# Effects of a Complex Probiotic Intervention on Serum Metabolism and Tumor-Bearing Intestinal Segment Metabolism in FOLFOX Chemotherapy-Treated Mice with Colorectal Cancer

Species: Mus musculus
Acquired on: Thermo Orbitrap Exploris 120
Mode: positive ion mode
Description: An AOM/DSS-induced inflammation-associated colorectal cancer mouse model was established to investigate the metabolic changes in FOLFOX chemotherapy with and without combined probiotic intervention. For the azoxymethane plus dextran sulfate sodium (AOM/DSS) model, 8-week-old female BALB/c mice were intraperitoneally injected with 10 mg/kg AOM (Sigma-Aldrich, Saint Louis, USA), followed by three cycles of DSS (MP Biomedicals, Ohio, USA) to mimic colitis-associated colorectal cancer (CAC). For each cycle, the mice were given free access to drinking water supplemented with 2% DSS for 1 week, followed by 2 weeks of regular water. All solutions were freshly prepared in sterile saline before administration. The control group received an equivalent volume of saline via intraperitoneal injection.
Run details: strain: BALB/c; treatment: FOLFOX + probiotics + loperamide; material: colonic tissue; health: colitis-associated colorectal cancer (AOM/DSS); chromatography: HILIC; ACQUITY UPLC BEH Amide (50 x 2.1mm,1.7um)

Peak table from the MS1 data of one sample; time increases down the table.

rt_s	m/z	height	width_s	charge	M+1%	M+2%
116	705.443	7.4e5	3	-	-	-
116	622.430	7.3e5	3	-	-	-
116	83.379	6.0e5	3	-	-	-
116	1018.483	5.7e5	3	-	-	-
116	295.165	5.2e5	4	-	-	-
116	124.210	5.1e5	3	-	-	-
116	802.374	5.0e5	3	-	-	-
116	124.337	3.2e5	3	-	-	-
116	812.612	2.8e5	5	-	-	-
116	395.178	2.7e5	6	-	-	-
116	357.188	2.4e5	8	-	-	-
116	963.638	2.5e6	3	1	55	-
116	520.281	2.1e6	5	1	38	-
116	530.358	2.0e6	3	1	35	-
116	478.325	1.6e6	3	-	-	-
116	961.623	1.4e6	3	1	83	-
116	772.385	1.3e6	4	1	52	-
116	332.096	1.2e6	8	-	-	-
116	546.331	1.2e6	3	-	-	-
116	430.351	1.1e6	3	-	-	-
116	770.372	9.9e5	3	-	-	-
116	171.149	9.3e5	76	-	-	-
116	532.280	8.2e5	3	-	-	-
116	312.217	4.9e5	3	-	-	-
116	788.360	4.5e5	3	-	-	-
116	119.035	3.7e5	5	-	-	-
116	351.079	2.3e5	9	-	-	-
117	275.142	2.6e6	2	1	11	-
117	267.134	1.4e6	3	-	-	-
117	949.621	7.1e5	2	-	-	-
117	577.124	6.7e5	6	-	-	-
117	492.309	5.9e5	3	-	-	-
118	285.083	2.8e6	4	1	13	-
118	120.102	2.3e6	6	-	-	-
118	377.145	1.7e6	3	1	17	-
118	170.117	1.7e6	4	-	-	-
118	188.128	1.5e6	4	-	-	-
118	314.146	1.3e6	9	-	-	-
118	153.040	1.2e6	4	-	-	-
118	171.055	1.1e6	13	-	-	-
118	746.373	6.3e5	3	-	-	-
118	935.605	6.2e5	3	-	-	-
118	116.107	4.5e5	5	-	-	-
118	370.258	3.1e5	3	-	-	-
118	233.186	2.4e5	3	-	-	-
118	504.342	2.5e6	3	1	26	-
118	520.316	1.4e6	2	-	-	-
118	380.131	1.1e6	6	-	-	-
118	141.138	1.0e6	26	-	-	-
118	436.281	9.3e5	3	-	-	-
118	744.356	8.4e5	3	1	33	-
118	490.291	7.1e5	3	-	-	-
118	294.080	6.9e5	8	-	-	-
118	210.110	6.4e5	5	-	-	-
118	336.101	6.1e5	3	-	-	-
118	404.142	5.1e5	5	-	-	-
118	323.039	4.8e5	4	-	-	-
118	382.147	4.3e5	9	-	-	-
118	500.274	3.9e5	3	-	-	-
118	658.411	3.5e5	3	-	-	-
118	736.425	3.0e5	3	-	-	-
119	310.201	2.8e6	3	1	18	-
119	492.249	2.6e6	3	1	22	-
119	452.277	2.0e6	3	1	24	-
119	294.090	8.2e5	9	-	-	-
119	488.311	7.9e5	3	-	-	-
119	402.206	6.6e5	5	1	18	-
119	734.410	6.4e5	3	-	-	-
119	504.285	4.7e5	3	-	-	-
119	248.168	4.7e5	3	-	-	-
119	514.231	3.8e5	2	-	-	-
119	490.327	3.5e5	3	-	-	-
119	452.127	3.1e5	5	-	-	-
119	516.249	3.0e5	3	-	-	-
119	300.217	2.8e5	4	-	-	-
119	342.238	2.3e5	13	-	-	-
120	128.143	1.0e6	14	1	11	-
120	174.102	7.2e5	6	-	-	-
120	402.321	6.4e5	4	-	-	-
120	112.058	4.4e5	21	-	-	-
120	296.127	4.0e5	3	-	-	-
120	169.061	3.3e5	51	-	-	-
120	358.259	3.2e5	4	-	-	-
120	127.098	1.5e6	7	-	-	-
120	288.217	1.5e6	3	-	-	-
120	100.039	2.4e5	13	-	-	-
121	454.328	1.1e6	3	1	28	-
121	462.296	9.4e5	3	-	-	-
121	392.022	5.6e5	9	-	-	-
121	478.269	4.9e5	3	-	-	-
121	376.047	4.2e5	10	-	-	-
121	289.150	3.6e5	3	-	-	-
121	292.091	2.8e5	3	-	-	-
122	198.062	1.5e6	4	-	-	-
122	282.112	5.4e5	3	-	-	-
122	199.001	3.8e5	7	-	-	-
122	410.290	2.6e5	3	-	-	-
122	184.003	5.4e5	12	-	-	-
122	172.083	4.8e5	6	-	-	-
122	168.025	4.2e5	13	-	-	-
122	163.073	2.4e5	18	-	-	-
123	136.062	2.6e6	6	-	-	-
123	258.108	2.0e6	4	1	10	-
123	124.024	6.1e5	7	-	-	-
123	526.189	3.4e5	3	-	-	-
123	369.152	2.9e5	3	-	-	-
123	296.064	2.9e5	3	-	-	-
123	104.992	2.9e5	5	-	-	-
123	245.128	2.6e5	6	-	-	-
124	126.066	8.0e5	9	-	-	-
124	125.082	6.2e5	22	-	-	-
124	122.081	5.5e5	14	-	-	-
124	102.102	5.1e5	2	-	-	-
124	187.047	3.4e5	11	-	-	-
124	280.090	3.3e5	4	-	-	-
124	374.290	2.9e5	3	-	-	-
124	70.029	1.4e6	14	-	-	-
124	286.201	1.1e6	4	1	18	-
124	540.366	1.1e6	3	1	26	-
124	382.259	3.7e5	3	-	-	-
124	184.144	3.3e5	15	-	-	-
124	100.112	2.7e5	8	-	-	-
124	280.069	2.5e5	11	-	-	-
125	166.086	1.8e6	5	1	9	-
125	344.243	1.5e6	3	1	18	-
125	273.048	1.2e6	4	1	7	-
125	87.055	6.3e5	14	-	-	-
125	288.192	4.3e5	3	-	-	-
125	177.066	3.3e5	14	-	-	-
125	81.045	3.0e5	29	-	-	-
125	113.071	2.9e5	28	-	-	-
125	164.082	2.8e5	13	-	-	-
125	235.066	2.3e5	5	-	-	-
126	810.601	2.5e6	3	1	49	17
126	758.570	2.3e6	3	1	46	-
126	760.585	2.0e6	3	-	-	-
126	786.601	1.2e6	3	1	50	-
126	274.201	1.1e6	3	1	15	-
126	808.585	1.1e6	3	-	-	-
126	304.300	8.8e5	3	-	-	-
126	806.570	8.3e5	3	-	-	-
126	393.225	7.9e5	8	1	24	-
126	257.074	7.2e5	4	-	-	-
126	449.128	5.7e5	7	1	26	-
126	88.087	5.4e5	7	-	-	-
126	732.554	4.8e5	3	-	-	-
126	332.331	4.7e5	3	-	-	-
126	160.133	4.7e5	4	-	-	-
126	123.055	2.4e5	20	-	-	-
126	190.012	2.4e5	3	-	-	-
126	293.059	2.9e6	5	1	11	4
126	298.114	9.4e5	3	-	-	-
126	281.150	8.4e5	3	-	-	-
126	512.335	7.2e5	3	-	-	-
126	331.015	6.9e5	3	-	-	-
126	316.309	6.1e5	3	-	-	-
126	315.041	5.8e5	4	1	36	-
126	335.222	4.6e5	7	1	26	-
126	311.171	3.8e5	10	-	-	-
126	336.071	3.7e5	3	-	-	-
126	426.321	3.5e5	4	-	-	-
126	115.086	3.3e5	24	-	-	-
126	127.123	3.0e5	18	-	-	-
126	174.039	2.9e5	3	-	-	-
126	146.092	2.6e5	5	-	-	-
126	290.171	2.2e5	4	-	-	-
126	158.122	2.2e5	6	-	-	-
127	152.057	1.8e6	5	1	6	-
127	97.040	6.7e5	13	-	-	-
127	129.066	5.8e5	23	-	-	-
127	267.134	5.5e5	3	-	-	-
127	166.073	4.8e5	4	-	-	-
127	113.046	4.6e5	11	-	-	-
127	134.027	3.0e5	4	-	-	-
127	74.060	2.8e5	32	-	-	-
127	320.097	2.7e5	4	-	-	-
127	299.075	2.6e5	4	-	-	-
127	370.259	2.4e5	3	-	-	-
127	111.092	2.4e5	31	-	-	-
128	165.066	1.2e6	13	-	-	-
128	107.049	1.2e6	11	-	-	-
128	306.091	9.5e5	5	1	14	-
128	148.039	6.9e5	17	-	-	-
128	268.104	5.6e5	5	-	-	-
128	162.066	4.6e5	15	-	-	-
128	306.060	4.4e5	3	-	-	-
128	149.071	3.9e5	14	-	-	-
128	290.086	3.1e5	3	-	-	-
128	103.061	2.3e5	3	-	-	-
128	158.120	2.2e5	11	-	-	-
128	150.055	2.2e5	29	-	-	-
128	127.098	2.8e6	3	-	-	-
128	163.050	1.5e6	13	-	-	-
128	216.113	6.3e5	4	-	-	-
128	107.967	6.1e5	9	-	-	-
128	123.941	4.4e5	9	-	-	-
128	334.274	4.0e5	3	-	-	-
128	139.915	3.8e5	9	-	-	-
128	315.082	3.5e5	4	-	-	-
128	199.087	2.8e5	5	-	-	-
128	227.085	2.3e5	3	-	-	-
129	104.107	2.2e6	21	1	5	-
129	116.070	4.2e5	49	-	-	-
129	275.124	3.6e5	2	-	-	-
129	131.081	2.5e5	15	-	-	-
129	135.092	2.5e5	9	-	-	-
129	356.243	2.5e5	5	-	-	-
130	203.139	2.6e6	3	1	9	-
130	291.097	1.8e6	5	1	13	-
130	152.070	6.9e5	5	-	-	-
130	118.123	4.1e5	4	-	-	-
130	233.149	1.2e6	3	-	-	-
130	316.212	5.4e5	3	-	-	-
130	101.107	4.7e5	22	-	-	-
130	237.123	2.9e5	4	-	-	-
130	302.171	2.6e5	3	-	-	-
130	345.035	2.3e5	7	-	-	-
130	467.978	2.2e5	7	-	-	-
131	512.174	2.7e6	5	-	-	-
131	253.118	8.7e5	4	1	16	-
131	351.052	8.1e5	7	1	12	-
131	342.061	7.8e5	4	-	-	-
131	330.227	7.6e5	3	1	17	-
131	245.090	6.1e5	5	-	-	-
131	360.228	4.9e5	3	-	-	-
131	550.128	4.4e5	4	1	22	-
131	588.118	4.0e5	3	-	-	-
131	272.186	3.8e5	5	-	-	-
131	288.099	3.6e5	5	-	-	-
131	569.167	3.3e5	3	-	-	-
131	120.081	3.0e5	7	-	-	-
131	329.182	2.9e5	7	-	-	-
131	471.184	2.7e5	5	-	-	-
131	467.195	2.2e5	3	-	-	-
132	513.175	2.2e6	4	1	23	-
132	531.186	1.5e6	4	1	26	-
132	357.152	1.4e6	5	1	15	-
132	752.245	9.8e5	3	1	37	-
132	610.112	9.8e5	5	1	26	-
132	594.138	9.2e5	5	1	21	-
132	326.083	8.0e5	4	1	20	15
132	534.155	7.2e5	5	1	40	-
132	346.259	6.2e5	6	-	-	-
132	302.146	5.3e5	3	-	-	-
132	530.189	4.8e5	4	-	-	-
132	383.001	4.6e5	5	-	-	-
132	113.048	4.5e5	5	-	-	-
132	150.077	4.3e5	5	-	-	-
132	837.224	3.6e5	3	-	-	-
132	121.796	3.5e5	3	-	-	-
132	327.167	3.4e5	5	-	-	-
132	506.150	3.4e5	3	-	-	-
132	572.144	3.3e5	3	-	-	-
132	498.164	3.2e5	3	-	-	-
132	831.208	3.2e5	3	-	-	-
132	361.118	3.1e5	5	-	-	-
132	583.094	2.9e5	3	-	-	-
132	456.331	2.7e5	4	-	-	-
132	488.120	2.6e5	3	-	-	-
132	853.197	2.6e5	3	-	-	-
132	495.164	2.5e5	4	-	-	-
132	567.118	2.5e5	3	-	-	-
132	585.146	2.3e5	3	-	-	-
132	432.332	2.2e5	4	-	-	-
133	277.154	8.7e5	5	-	-	-
133	591.153	7.9e5	5	1	26	-
133	488.143	6.9e5	3	-	-	-
133	402.285	5.5e5	3	-	-	-
133	633.198	2.9e5	4	-	-	-
133	695.088	2.6e5	4	-	-	-
133	400.269	2.5e5	3	-	-	-
133	367.026	1.3e6	7	1	13	-
133	180.102	8.9e5	3	-	-	-
133	159.126	3.3e5	21	-	-	-
133	290.059	2.8e5	9	-	-	-
133	179.118	2.8e5	32	-	-	-
134	263.139	1.8e6	6	1	18	-
134	102.128	1.7e6	5	-	-	-
134	348.066	3.7e5	7	-	-	-
134	162.149	3.2e5	20	-	-	-
134	168.124	2.7e5	15	-	-	-
134	452.005	2.6e5	8	-	-	-
134	144.065	2.2e5	10	-	-	-
135	176.139	2.7e6	21	1	11	-
135	144.138	1.5e6	24	1	9	-
135	173.139	1.3e6	14	1	6	-
135	344.243	6.3e5	3	-	-	-
135	328.212	5.7e5	4	-	-	-
135	142.086	5.0e5	22	-	-	-
135	141.113	1.9e6	16	1	6	-
135	102.066	1.6e6	11	-	-	-
135	258.170	7.1e5	7	-	-	-
135	236.095	6.1e5	5	-	-	-
135	99.055	5.6e5	30	-	-	-
135	248.103	3.2e5	3	-	-	-
135	155.118	2.9e5	30	-	-	-
135	221.095	2.7e5	4	-	-	-
135	315.109	2.2e5	26	-	-	-
136	190.086	2.8e6	3	-	-	-
136	207.113	2.5e6	3	-	-	-
136	298.097	6.1e5	19	-	-	-
137	129.102	1.1e6	5	-	-	-
137	140.118	9.7e5	14	-	-	-
137	107.967	4.9e5	15	-	-	-
137	85.065	4.3e5	22	-	-	-
137	87.092	3.9e5	11	-	-	-
137	388.269	3.1e5	3	-	-	-
137	113.046	2.9e5	15	-	-	-
137	396.176	2.8e5	4	-	-	-
137	123.092	2.2e5	5	-	-	-
138	126.066	1.0e6	5	-	-	-
138	318.227	5.6e5	3	-	-	-
138	170.129	3.5e5	4	-	-	-
138	449.207	2.9e5	3	-	-	-
138	246.124	2.2e5	4	-	-	-
139	70.065	1.0e6	19	-	-	-
139	112.087	7.6e5	3	-	-	-
139	420.188	5.2e5	3	-	-	-
139	398.192	4.4e5	3	-	-	-
139	280.103	3.8e5	9	-	-	-
139	574.314	3.5e5	3	-	-	-
139	445.183	3.2e5	3	-	-	-
139	251.106	3.1e5	5	-	-	-
139	323.040	2.3e5	9	-	-	-
139	328.223	2.2e5	7	-	-	-
139	260.053	1.4e6	7	1	8	7
139	204.087	9.7e5	8	1	8	-
139	139.098	7.6e5	6	-	-	-
139	334.179	6.0e5	3	-	-	-
139	332.243	5.9e5	3	-	-	-
139	222.097	4.2e5	9	-	-	-
139	187.047	3.3e5	13	-	-	-
140	570.283	9.0e5	3	1	32	-
140	399.260	5.5e5	3	-	-	-
140	211.039	5.2e5	3	-	-	-
140	176.029	4.6e5	5	-	-	-
140	304.087	3.3e5	7	-	-	-
140	320.065	2.8e5	6	-	-	-
140	192.003	2.6e5	4	-	-	-
141	229.155	2.0e6	6	1	11	-
141	233.149	1.4e6	3	1	9	-
141	546.283	1.0e6	3	1	31	-
141	176.082	9.7e5	7	-	-	-
141	159.055	8.9e5	7	1	9	-
141	329.057	2.7e5	6	-	-	-
141	217.166	2.3e6	3	-	-	-
141	638.330	1.2e6	3	-	-	-
141	621.303	1.2e6	3	-	-	-
141	524.298	1.1e6	3	1	26	-
141	361.274	9.9e5	3	-	-	-
141	224.113	8.1e5	5	-	-	-
141	643.286	6.7e5	3	-	-	-
141	603.293	5.4e5	3	-	-	-
141	364.129	5.3e5	3	1	33	-
141	659.259	5.1e5	3	-	-	-
141	401.287	3.9e5	4	-	-	-
141	268.152	3.8e5	5	-	-	-
141	204.123	3.0e5	5	-	-	-
141	263.175	3.0e5	17	-	-	-
141	302.085	2.8e5	8	-	-	-
141	184.144	2.7e5	5	-	-	-
141	206.102	2.3e5	4	-	-	-
141	277.064	2.2e5	11	-	-	-
142	326.146	2.9e6	3	1	14	-
142	238.093	1.6e6	4	1	8	-
142	151.086	7.6e5	11	-	-	-
142	260.075	7.1e5	4	-	-	-
142	122.081	6.7e5	20	-	-	-
142	522.283	5.5e5	3	-	-	-
142	276.049	5.3e5	4	-	-	-
142	194.103	3.0e5	3	-	-	-
142	580.361	2.6e5	3	-	-	-
142	178.071	2.2e5	16	-	-	-
143	100.076	9.0e5	20	-	-	-
143	295.075	5.3e5	15	1	19	-
143	129.139	4.3e5	20	-	-	-
143	187.096	3.3e5	4	-	-	-
143	262.119	3.3e5	3	-	-	-
143	158.154	2.5e5	23	-	-	-
143	128.082	1.6e6	16	-	-	-
143	175.086	1.2e6	5	1	10	-
143	192.113	9.5e5	5	1	11	-
143	172.063	8.8e5	4	-	-	-
143	191.095	6.6e5	5	-	-	-
143	97.076	6.3e5	36	-	-	-
143	160.097	4.5e5	4	-	-	-
143	351.185	4.3e5	3	-	-	-
143	123.941	3.6e5	15	-	-	-
143	155.060	3.6e5	5	-	-	-
143	139.915	2.9e5	14	-	-	-
143	261.144	2.6e5	3	-	-	-
143	144.982	2.3e5	16	-	-	-
144	161.071	1.4e6	8	1	9	-
144	227.070	5.4e5	7	-	-	-
144	161.103	4.3e5	17	-	-	-
144	597.304	2.7e5	3	-	-	-
144	353.122	2.7e5	8	-	-	-
145	256.140	2.5e6	7	1	10	-
145	548.296	2.3e6	3	1	30	-
145	564.270	1.2e6	3	1	27	-
